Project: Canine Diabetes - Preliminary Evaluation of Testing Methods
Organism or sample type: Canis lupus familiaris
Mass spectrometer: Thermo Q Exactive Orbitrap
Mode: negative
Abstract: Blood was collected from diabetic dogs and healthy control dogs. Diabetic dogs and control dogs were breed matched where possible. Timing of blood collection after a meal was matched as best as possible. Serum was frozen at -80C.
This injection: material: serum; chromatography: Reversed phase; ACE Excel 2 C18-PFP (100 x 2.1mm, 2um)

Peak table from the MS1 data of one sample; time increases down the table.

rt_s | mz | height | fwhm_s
575 | 93.0075 | 1.1e5 | 3
575 | 225.0761 | 3.8e5 | 2
576 | 250.9017 | 1.7e5 | 5
578 | 194.0457 | 5.4e5 | 2
578 | 343.2123 | 1.0e5 | 3
579 | 227.0019 | 2.5e5 | 5
580 | 199.0070 | 2.7e5 | 5
581 | 92.9276 | 7.3e4 | 20
582 | 159.1026 | 4.7e5 | 2
582 | 167.1295 | 1.5e5 | 2
582 | 237.1131 | 1.5e5 | 2
583 | 196.0614 | 3.7e5 | 2
584 | 144.0455 | 4.9e5 | 2
584 | 189.1132 | 9.5e4 | 16
584 | 257.1394 | 7.6e4 | 3
585 | 93.0075 | 1.1e5 | 9
585 | 129.9758 | 1.5e5 | 71
585 | 171.1027 | 1.2e5 | 11
585 | 252.0699 | 7.4e4 | 2
586 | 146.9661 | 8.8e4 | 36
587 | 362.0881 | 1.0e5 | 2
588 | 180.0665 | 2.1e5 | 2
588 | 246.9739 | 7.9e4 | 5
590 | 93.0075 | 1.0e5 | 1
590 | 272.0961 | 7.4e4 | 3
590 | 98.0244 | 7.2e4 | 4
590 | 411.2386 | 1.4e5 | 2
590 | 243.0330 | 3.9e5 | 4
591 | 343.0855 | 4.7e5 | 4
591 | 223.0951 | 1.3e5 | 2
591 | 207.0696 | 1.2e5 | 10
591 | 274.1118 | 2.0e5 | 4
592 | 267.1236 | 7.6e4 | 2
593 | 93.0075 | 1.1e5 | 5
593 | 475.1946 | 8.5e4 | 2
593 | 407.2074 | 4.6e5 | 2
593 | 397.1785 | 2.1e5 | 2
593 | 258.9156 | 7.7e4 | 139
594 | 214.1448 | 1.4e5 | 2
594 | 140.9862 | 1.3e5 | 125
